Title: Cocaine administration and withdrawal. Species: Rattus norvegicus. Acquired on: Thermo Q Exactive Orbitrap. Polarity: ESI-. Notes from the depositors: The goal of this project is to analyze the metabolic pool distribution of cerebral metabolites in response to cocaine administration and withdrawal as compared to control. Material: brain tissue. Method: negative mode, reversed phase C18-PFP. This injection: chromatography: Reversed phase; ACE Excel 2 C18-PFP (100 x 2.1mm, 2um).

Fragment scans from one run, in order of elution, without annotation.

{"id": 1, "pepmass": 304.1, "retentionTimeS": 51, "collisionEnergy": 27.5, "mz": [110.0, 149.0, 178.1, 180.1, 222.0, 224.0, 225.1, 260.1], "intensity": [29, 49, 31, 32, 60, 1000, 98, 36]}

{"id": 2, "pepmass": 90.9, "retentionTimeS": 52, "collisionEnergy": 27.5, "mz": [58.9, 71.0, 89.0, 90.9], "intensity": [54, 99, 44, 1000]}

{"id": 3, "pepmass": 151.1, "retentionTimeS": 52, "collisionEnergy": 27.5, "mz": [74.0, 108.0, 151.0], "intensity": [6, 61, 1000]}

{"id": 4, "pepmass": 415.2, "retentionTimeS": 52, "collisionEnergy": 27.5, "mz": [130.9, 143.0, 149.0, 160.8, 178.9, 219.1, 221.1, 233.0, 235.1, 253.0, 261.9, 263.1, 281.0, 323.1, 341.1, 397.2], "intensity": [55, 216, 28, 138, 898, 37, 126, 23, 117, 413, 1000, 131, 31, 24, 24, 27]}

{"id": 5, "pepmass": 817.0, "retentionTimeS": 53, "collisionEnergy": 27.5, "mz": [323.2, 341.0, 383.3, 442.9, 503.1, 545.3, 587.2, 604.9, 646.7, 665.1], "intensity": [92, 130, 46, 21, 385, 74, 143, 234, 36, 1000]}

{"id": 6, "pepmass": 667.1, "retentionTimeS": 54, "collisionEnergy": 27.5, "mz": [280.9, 323.0, 340.9, 342.0, 383.1, 384.3, 425.0, 426.1, 442.9, 444.0, 485.1, 486.1, 503.0, 504.0, 545.2, 546.3, 587.0, 588.1, 604.9, 606.0, 646.9, 648.0], "intensity": [37, 73, 589, 223, 148, 61, 139, 69, 123, 35, 112, 33, 1000, 483, 38, 42, 127, 140, 73, 103, 76, 80]}

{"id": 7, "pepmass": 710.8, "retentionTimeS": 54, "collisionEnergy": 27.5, "mz": [292.1, 294.0, 294.9, 310.4, 344.5, 415.3, 425.1, 489.4, 502.1, 590.1, 591.0, 612.2, 646.6, 651.2, 665.0, 665.8, 666.4, 691.2, 692.3, 693.1], "intensity": [34, 96, 47, 39, 66, 213, 37, 58, 38, 41, 170, 64, 203, 167, 1000, 289, 25, 78, 63, 270]}

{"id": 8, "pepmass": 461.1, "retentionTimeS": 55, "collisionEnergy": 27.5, "mz": [415.1], "intensity": [1000]}

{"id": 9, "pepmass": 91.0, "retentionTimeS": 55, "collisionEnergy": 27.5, "mz": [58.9, 70.9, 88.9, 90.9], "intensity": [61, 86, 39, 1000]}

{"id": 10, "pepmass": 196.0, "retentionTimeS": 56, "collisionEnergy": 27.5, "mz": [78.8, 129.0, 133.9, 135.0, 152.0, 176.9, 178.9], "intensity": [154, 24, 80, 360, 570, 26, 1000]}

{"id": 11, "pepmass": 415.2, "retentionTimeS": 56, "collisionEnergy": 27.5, "mz": [143.1, 148.9, 161.1, 179.0, 196.0, 217.9, 221.0, 233.1, 235.1, 244.9, 250.8, 253.1, 262.9, 280.4, 281.1, 323.1, 340.9, 378.1, 396.2], "intensity": [105, 20, 145, 1000, 23, 22, 357, 41, 95, 33, 25, 69, 25, 43, 70, 42, 116, 30, 69]}

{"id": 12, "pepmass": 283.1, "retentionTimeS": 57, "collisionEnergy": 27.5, "mz": [151.1], "intensity": [1000]}

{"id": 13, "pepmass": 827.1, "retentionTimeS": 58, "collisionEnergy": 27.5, "mz": [323.0, 340.5, 341.1, 425.1, 443.0, 503.0, 545.2, 586.5, 587.2, 604.3, 605.1, 665.1, 707.3, 749.2, 767.0, 809.1], "intensity": [714, 28, 135, 53, 34, 561, 263, 91, 287, 52, 214, 1000, 285, 434, 232, 67]}

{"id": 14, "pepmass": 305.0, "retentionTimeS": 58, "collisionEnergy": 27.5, "mz": [111.0], "intensity": [1000]}

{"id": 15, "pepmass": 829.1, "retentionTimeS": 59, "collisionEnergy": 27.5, "mz": [323.0, 324.1, 340.9, 342.1, 424.8, 503.0, 504.1, 545.2, 546.3, 587.0, 588.1, 604.9, 605.9, 665.0, 666.1, 707.2, 708.3, 749.1, 750.3, 767.0, 768.1], "intensity": [309, 30, 163, 30, 57, 514, 114, 130, 39, 199, 64, 282, 62, 1000, 303, 82, 55, 139, 48, 172, 23]}

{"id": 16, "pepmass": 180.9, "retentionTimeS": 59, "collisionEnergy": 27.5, "mz": [122.0, 136.8, 137.9, 139.0, 181.0], "intensity": [37, 35, 585, 16, 1000]}

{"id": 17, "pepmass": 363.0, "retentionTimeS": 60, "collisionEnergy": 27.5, "mz": [181.2], "intensity": [1000]}

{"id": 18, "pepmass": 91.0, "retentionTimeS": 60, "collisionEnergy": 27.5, "mz": [59.0, 70.9, 89.0, 91.0], "intensity": [63, 119, 50, 1000]}

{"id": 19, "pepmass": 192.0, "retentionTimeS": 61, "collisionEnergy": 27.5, "mz": [148.0], "intensity": [1000]}

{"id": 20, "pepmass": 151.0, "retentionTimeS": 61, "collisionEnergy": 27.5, "mz": [50.1, 100.0, 136.0, 151.1], "intensity": [208, 215, 10, 1000]}

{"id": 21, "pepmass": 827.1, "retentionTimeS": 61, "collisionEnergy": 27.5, "mz": [323.2, 341.1, 383.2, 442.9, 485.1, 503.1, 545.2, 587.1, 605.0, 665.0, 707.3, 748.6, 749.2, 767.0], "intensity": [47, 95, 65, 86, 61, 545, 40, 116, 48, 1000, 107, 65, 258, 197]}

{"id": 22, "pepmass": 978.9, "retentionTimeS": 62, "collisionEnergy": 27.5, "mz": [323.0, 502.8, 587.1, 604.8, 664.6, 665.2, 707.3, 766.9, 827.0], "intensity": [93, 95, 55, 27, 63, 174, 44, 21, 1000]}

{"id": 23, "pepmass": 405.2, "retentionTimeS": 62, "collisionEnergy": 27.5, "mz": [151.0, 272.5, 282.8], "intensity": [1000, 36, 109]}

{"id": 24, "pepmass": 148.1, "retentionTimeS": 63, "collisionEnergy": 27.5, "mz": [76.1, 100.0, 119.1, 120.0, 121.0, 129.1, 130.0, 148.0], "intensity": [8, 377, 17, 13, 10, 35, 8, 1000]}

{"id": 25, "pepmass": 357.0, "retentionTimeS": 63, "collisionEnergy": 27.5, "mz": [277.1, 278.0], "intensity": [1000, 125]}

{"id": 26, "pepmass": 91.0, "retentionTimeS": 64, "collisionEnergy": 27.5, "mz": [59.0, 70.9, 89.0, 91.0], "intensity": [75, 86, 50, 1000]}

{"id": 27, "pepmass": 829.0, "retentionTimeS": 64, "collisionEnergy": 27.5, "mz": [323.0, 341.0, 424.8, 485.1, 503.0, 504.1, 545.2, 546.2, 587.0, 588.1, 604.9, 605.9, 665.0, 666.1, 707.2, 749.1, 750.2, 767.0, 768.0], "intensity": [35, 176, 38, 22, 511, 87, 112, 20, 137, 35, 230, 31, 1000, 193, 98, 147, 56, 168, 51]}

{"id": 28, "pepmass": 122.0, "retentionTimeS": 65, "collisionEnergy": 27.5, "mz": [78.0, 121.9], "intensity": [80, 1000]}

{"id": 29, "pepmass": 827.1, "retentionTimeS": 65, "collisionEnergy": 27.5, "mz": [340.4, 341.0, 383.2, 425.0, 443.0, 485.2, 503.0, 545.2, 586.6, 587.2, 604.9, 665.0, 707.2, 748.4, 749.0, 766.9], "intensity": [26, 162, 38, 37, 71, 49, 575, 140, 36, 133, 146, 1000, 158, 24, 288, 229]}

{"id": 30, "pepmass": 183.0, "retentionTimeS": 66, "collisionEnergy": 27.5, "mz": [164.9], "intensity": [1000]}

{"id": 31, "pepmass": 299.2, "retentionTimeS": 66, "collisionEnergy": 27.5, "mz": [166.9, 168.0], "intensity": [1000, 50]}

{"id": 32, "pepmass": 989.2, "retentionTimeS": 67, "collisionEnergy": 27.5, "mz": [323.1, 502.9, 545.2, 587.0, 605.0, 665.1, 707.2, 749.2, 766.9, 827.1, 869.4, 911.3, 929.1], "intensity": [244, 99, 59, 102, 33, 452, 104, 102, 106, 1000, 85, 50, 48]}

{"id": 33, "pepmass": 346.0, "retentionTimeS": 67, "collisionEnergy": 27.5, "mz": [210.9], "intensity": [1000]}

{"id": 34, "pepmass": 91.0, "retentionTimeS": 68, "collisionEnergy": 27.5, "mz": [59.0, 71.0, 89.0, 90.9], "intensity": [66, 84, 40, 1000]}

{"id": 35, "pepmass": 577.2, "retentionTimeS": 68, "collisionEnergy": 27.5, "mz": [179.1, 221.2, 253.0, 280.8, 323.0, 341.0, 383.2, 384.2, 397.2, 407.1, 415.2, 416.2, 425.1, 442.8, 487.0], "intensity": [253, 191, 52, 80, 53, 197, 1000, 91, 423, 27, 86, 25, 34, 131, 49]}

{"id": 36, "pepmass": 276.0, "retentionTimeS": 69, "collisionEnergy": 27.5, "mz": [101.0, 114.0, 143.0, 156.1, 160.9, 185.8, 187.1, 213.9, 216.0, 231.1, 256.9, 257.9], "intensity": [459, 335, 66, 68, 984, 1000, 36, 47, 135, 31, 28, 90]}

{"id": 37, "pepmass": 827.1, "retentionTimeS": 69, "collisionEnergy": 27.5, "mz": [341.0, 383.2, 442.9, 485.2, 503.1, 545.2, 587.1, 604.9, 647.2, 665.0, 707.3, 749.2, 767.0, 791.0, 809.1], "intensity": [152, 160, 62, 574, 697, 420, 291, 177, 65, 894, 105, 1000, 223, 42, 549]}

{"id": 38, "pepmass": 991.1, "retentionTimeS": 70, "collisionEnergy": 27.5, "mz": [383.1, 384.1, 485.2, 486.2, 605.0, 606.1, 665.0, 666.1, 707.3, 708.2, 749.2, 750.2, 767.0, 768.0, 827.0, 828.0, 869.2, 870.3, 911.3, 912.1, 929.2, 930.1], "intensity": [73, 26, 598, 518, 127, 133, 376, 487, 43, 70, 130, 179, 48, 77, 556, 1000, 25, 115, 75, 315, 27, 87]}

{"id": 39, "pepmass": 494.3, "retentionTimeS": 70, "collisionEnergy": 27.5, "mz": [161.1, 217.3, 220.9, 228.2, 271.2, 276.1, 277.3, 291.0, 312.2, 383.0, 413.3, 415.3, 434.3, 449.6, 454.9, 455.6, 459.2, 463.9, 466.5, 485.1], "intensity": [802, 30, 137, 38, 53, 85, 21, 29, 23, 343, 189, 31, 449, 130, 768, 93, 43, 1000, 24, 473]}

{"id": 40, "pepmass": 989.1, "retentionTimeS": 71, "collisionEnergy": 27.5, "mz": [341.1, 383.2, 442.8, 485.1, 503.0, 545.3, 574.9, 587.0, 604.9, 647.2, 665.0, 707.3, 748.6, 749.2, 766.9, 827.0, 869.3, 911.2, 929.0, 971.2], "intensity": [23, 84, 35, 458, 152, 92, 30, 40, 297, 49, 961, 102, 37, 256, 151, 1000, 83, 316, 106, 21]}

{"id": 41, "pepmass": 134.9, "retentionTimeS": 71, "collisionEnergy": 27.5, "mz": [91.0, 91.9, 135.0], "intensity": [43, 38, 1000]}

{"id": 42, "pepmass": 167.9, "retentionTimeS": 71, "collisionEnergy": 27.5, "mz": [123.1, 124.1, 148.0, 151.1], "intensity": [25, 1000, 794, 22]}

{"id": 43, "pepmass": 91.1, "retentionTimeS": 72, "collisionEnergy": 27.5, "mz": [58.9, 70.9, 88.9, 90.9], "intensity": [73, 82, 41, 1000]}

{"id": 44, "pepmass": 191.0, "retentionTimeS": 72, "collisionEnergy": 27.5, "mz": [111.0, 132.8, 135.1, 136.0, 145.2, 146.0, 147.0, 148.1, 160.9, 162.0, 163.1, 164.1, 173.0, 173.9, 175.0, 191.0], "intensity": [60, 124, 23, 30, 31, 219, 1000, 84, 374, 175, 222, 67, 812, 993, 206, 602]}

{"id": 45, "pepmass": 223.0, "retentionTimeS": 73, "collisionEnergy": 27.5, "mz": [205.2, 206.0], "intensity": [414, 1000]}

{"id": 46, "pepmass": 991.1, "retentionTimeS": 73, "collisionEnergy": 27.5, "mz": [485.2, 486.2, 503.0, 504.0, 545.2, 605.0, 606.0, 665.1, 666.0, 707.3, 708.2, 749.0, 750.0, 767.0, 768.1, 827.0, 828.1, 870.3, 911.5, 912.1, 930.0, 972.2], "intensity": [327, 274, 80, 71, 32, 113, 117, 390, 644, 39, 63, 88, 240, 55, 125, 211, 1000, 110, 79, 383, 157, 27]}

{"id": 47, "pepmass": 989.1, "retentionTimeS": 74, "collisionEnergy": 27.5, "mz": [340.9, 383.1, 443.0, 485.2, 503.0, 545.3, 574.9, 587.1, 605.0, 647.1, 665.1, 707.3, 749.1, 766.9, 827.0, 869.3, 911.1, 929.0, 971.2], "intensity": [25, 93, 21, 735, 78, 48, 21, 43, 236, 30, 783, 104, 281, 107, 1000, 63, 267, 124, 21]}

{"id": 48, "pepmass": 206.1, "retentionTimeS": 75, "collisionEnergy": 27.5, "mz": [107.9, 161.9, 177.0, 178.0, 188.0], "intensity": [60, 1000, 123, 25, 613]}

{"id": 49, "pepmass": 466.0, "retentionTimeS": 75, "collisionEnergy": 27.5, "mz": [162.1, 188.1, 204.9, 206.0, 223.0], "intensity": [71, 32, 57, 261, 1000]}

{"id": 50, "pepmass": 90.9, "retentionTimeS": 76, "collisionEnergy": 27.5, "mz": [59.0, 71.0, 88.9, 91.1], "intensity": [63, 95, 32, 1000]}

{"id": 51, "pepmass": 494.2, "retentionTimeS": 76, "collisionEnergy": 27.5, "mz": [142.7, 160.9, 235.2, 243.1, 250.3, 290.1, 321.0, 331.1, 366.1, 383.4, 396.3, 413.1, 427.8, 434.3, 442.2, 448.2, 449.8, 451.0, 455.1, 463.9, 476.2, 477.2], "intensity": [94, 1000, 76, 75, 49, 76, 341, 107, 123, 75, 365, 272, 221, 363, 39, 44, 85, 61, 562, 548, 84, 81]}

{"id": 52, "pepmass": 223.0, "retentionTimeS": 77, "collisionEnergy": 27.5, "mz": [205.0, 206.0], "intensity": [283, 1000]}

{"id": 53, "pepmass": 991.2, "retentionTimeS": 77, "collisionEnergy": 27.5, "mz": [503.0, 504.0, 545.2, 546.3, 605.0, 606.0, 665.1, 666.1, 707.3, 708.4, 749.2, 750.0, 767.0, 768.0, 827.2, 828.1, 870.3, 911.1, 912.2, 930.2, 971.5, 972.2], "intensity": [214, 177, 73, 51, 113, 145, 510, 984, 68, 156, 149, 407, 75, 222, 396, 1000, 136, 78, 651, 177, 51, 235]}

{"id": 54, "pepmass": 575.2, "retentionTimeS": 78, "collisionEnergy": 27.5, "mz": [250.8, 272.1, 277.1, 359.1, 388.1, 403.3, 419.1, 428.4, 443.0, 455.1, 464.0, 485.5, 486.2, 488.4, 494.0, 515.3, 530.3, 532.1, 536.1, 545.2, 557.3, 564.9], "intensity": [62, 46, 34, 35, 42, 45, 33, 48, 84, 116, 102, 65, 46, 39, 201, 683, 68, 48, 1000, 562, 86, 61]}

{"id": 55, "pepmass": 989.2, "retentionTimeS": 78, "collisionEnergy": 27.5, "mz": [485.3, 503.0, 545.2, 574.2, 574.9, 604.9, 647.1, 665.2, 707.4, 749.0, 766.9, 827.1, 869.4, 911.2, 929.1, 971.2], "intensity": [116, 202, 175, 34, 82, 278, 125, 855, 89, 254, 209, 1000, 68, 380, 41, 96]}

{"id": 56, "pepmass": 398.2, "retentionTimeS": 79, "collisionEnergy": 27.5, "mz": [175.0, 218.0, 219.1], "intensity": [56, 1000, 88]}

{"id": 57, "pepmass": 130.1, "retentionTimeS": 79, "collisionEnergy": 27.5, "mz": [130.1], "intensity": [1000]}

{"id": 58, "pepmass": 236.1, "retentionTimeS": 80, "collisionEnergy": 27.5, "mz": [191.9], "intensity": [1000]}

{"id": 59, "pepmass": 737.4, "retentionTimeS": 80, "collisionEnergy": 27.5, "mz": [575.1, 596.2, 617.0, 626.0, 656.2, 658.1, 665.0, 677.2, 677.9, 698.3, 707.0, 707.8], "intensity": [89, 181, 145, 126, 871, 24, 25, 600, 38, 1000, 708, 23]}

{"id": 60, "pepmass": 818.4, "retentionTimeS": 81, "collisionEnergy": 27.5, "mz": [485.1, 617.3, 656.2, 677.3, 698.2, 707.2, 737.1, 737.8, 758.2, 779.2, 788.2], "intensity": [22, 47, 315, 216, 182, 95, 1000, 46, 552, 695, 419]}

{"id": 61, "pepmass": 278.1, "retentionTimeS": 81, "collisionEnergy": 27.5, "mz": [101.0, 116.1, 158.0, 161.0, 188.1, 200.0, 218.1, 230.0, 260.1], "intensity": [64, 126, 56, 109, 1000, 35, 120, 457, 115]}

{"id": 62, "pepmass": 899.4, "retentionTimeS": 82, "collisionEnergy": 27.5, "mz": [485.2, 647.1, 698.3, 698.9, 707.4, 737.2, 738.7, 758.3, 779.2, 788.1, 788.7, 809.2, 818.2, 818.8, 820.0, 826.9, 839.3, 860.3, 869.1, 869.8, 881.4], "intensity": [51, 92, 92, 27, 58, 480, 27, 174, 250, 100, 29, 35, 1000, 105, 28, 78, 632, 775, 296, 50, 29]}

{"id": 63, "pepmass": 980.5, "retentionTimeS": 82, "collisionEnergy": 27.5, "mz": [485.3, 647.1, 707.0, 728.2, 758.4, 779.2, 779.9, 788.2, 809.3, 818.1, 827.3, 839.2, 839.9, 860.3, 860.9, 869.1, 869.8, 899.3, 920.3, 921.1, 941.4, 950.2], "intensity": [61, 44, 31, 35, 26, 75, 24, 111, 44, 509, 48, 276, 40, 219, 47, 175, 24, 1000, 467, 47, 604, 211]}
